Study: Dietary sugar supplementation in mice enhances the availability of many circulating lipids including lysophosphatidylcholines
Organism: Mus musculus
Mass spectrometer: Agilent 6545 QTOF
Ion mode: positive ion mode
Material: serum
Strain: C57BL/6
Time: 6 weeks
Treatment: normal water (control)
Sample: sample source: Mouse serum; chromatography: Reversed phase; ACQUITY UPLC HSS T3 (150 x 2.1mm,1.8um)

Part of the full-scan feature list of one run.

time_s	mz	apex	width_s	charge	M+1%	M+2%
1326	1024.8	1.9e4	3	1	61	24
1327	940.7	4.1e5	5	1	71	21
1327	1010.8	7.2e4	5	1	62	17
1328	1040.8	5.3e3	5	1	65	25
1329	990.8	2.2e4	5	1	63	19
1329	1016.8	3.2e3	5	1	92	-
1330	1060.8	2.5e3	5	1	74	-
1330	864.7	4.8e3	4	1	61	-
1331	995.7	4.5e3	5	1	64	24
1332	869.7	2.1e3	5	1	55	18
1337	987.7	3.3e3	9	1	66	-
1337	971.7	4.3e4	7	1	61	16
1337	954.8	2.7e3	5	1	69	29
1338	1036.8	8.0e4	5	1	71	19
1338	1050.9	2.2e4	5	1	70	22
1339	966.8	5.9e5	5	1	66	23
1339	994.8	4.5e3	7	1	33	-
1339	735.6	2.3e3	5	1	51	16
1339	812.7	5.7e3	5	1	57	17
1340	916.7	9.7e4	5	1	58	13
1340	986.8	1.6e4	6	1	59	18
1340	1016.8	1.0e4	4	1	68	22
1340	1001.8	3.2e3	7	1	32	-
1341	774.7	2.2e3	6	1	65	19
1342	1000.8	4.1e3	8	-	-	-
1342	890.7	5.3e3	7	1	63	-
1343	921.7	9.9e3	7	1	63	-
1347	1013.7	2.2e3	5	1	63	-
1348	997.7	2.0e4	5	1	64	20
1348	1062.9	2.5e4	5	1	71	23
1348	1076.9	7.2e3	5	1	73	27
1348	980.8	2.6e3	2	1	75	-
1349	992.8	2.8e5	5	1	68	19
1350	980.3	2.3e3	5	1	89	-
1351	1012.8	8.4e4	6	1	67	19
1351	968.8	2.5e4	5	1	94	-
1351	1026.9	2.3e4	6	1	64	21
1351	750.7	8.9e3	6	1	53	15
1351	764.7	3.5e3	6	1	60	14
1351	1019.8	3.2e3	8	-	-	-
1351	1038.9	3.1e3	5	1	72	-
1351	982.3	2.1e3	4	1	64	-
1351	942.8	5.4e5	4	1	64	21
1352	947.7	3.9e4	8	1	59	16
1352	866.7	6.0e3	10	1	61	-
1352	963.7	2.7e3	9	1	68	-
1352	1018.8	2.7e3	5	-	-	-
1355	962.8	8.9e3	8	1	59	-
1356	892.7	4.0e4	9	1	55	-
1356	897.7	5.9e3	5	1	59	18
1356	976.8	2.7e3	5	1	70	-
1356	989.8	6.0e3	1	1	52	-
1358	923.7	1.9e4	6	1	2	17
1358	924.7	1.1e4	6	1	30	8
1359	968.8	3.1e5	2	-	-	-
1360	918.8	3.2e5	6	1	62	16
1360	988.8	5.7e4	5	1	60	16
1360	1002.9	1.4e4	5	1	67	20
1360	994.8	1.9e4	5	1	96	-
1361	956.8	2.4e3	7	1	70	23
1361	1064.9	2.2e3	6	1	73	-
1361	968.8	4.2e5	2	1	76	22
1362	1038.9	5.3e4	6	1	68	20
1362	1052.9	1.4e4	6	1	71	22
1362	989.7	2.1e3	8	-	-	-
1362	973.7	2.4e4	7	1	64	19
1367	1020.8	2.1e3	5	-	-	-
1368	978.8	3.0e3	12	-	-	-
1369	1015.9	2.7e4	3	1	28	-
1370	949.7	2.2e4	10	1	59	18
1371	1028.9	1.2e4	10	1	69	-
1371	906.8	2.9e3	12	1	60	22
1372	873.7	2.2e3	9	1	64	-
1372	868.7	2.8e4	6	1	54	-
1372	938.8	7.0e3	7	1	69	-
1372	1040.9	3.9e3	5	-	-	-
1372	952.8	2.7e3	5	1	58	-
1373	994.8	1.1e5	4	1	67	19
1373	970.8	3.1e4	6	1	70	22
1373	1064.9	8.5e3	5	1	77	28
1373	1054.3	2.2e3	5	1	75	-
1373	999.7	5.5e3	5	1	70	25
1373	1078.9	2.9e3	5	1	77	-
1373	989.8	2.9e3	5	-	-	-
1374	944.8	3.2e5	10	1	63	17
1374	1016.9	7.8e3	6	1	11	7
1374	842.7	2.6e3	7	-	-	-
1374	1014.9	4.1e4	10	-	-	-
1374	1030.9	2.6e3	11	-	-	-
1378	990.9	2.1e4	2	-	-	-
1379	991.9	2.6e4	2	1	40	-
1379	980.9	2.3e3	2	-	-	-
1379	818.7	2.3e3	12	1	56	22
1380	899.7	1.4e4	6	1	55	-
1380	932.8	2.7e3	8	1	70	-
1381	894.8	3.4e5	6	1	68	-
1381	964.8	7.0e4	5	1	61	-
1381	978.9	1.6e4	4	1	66	-
1382	923.8	1.4e4	3	-	-	-
1382	980.9	2.9e3	3	-	-	-
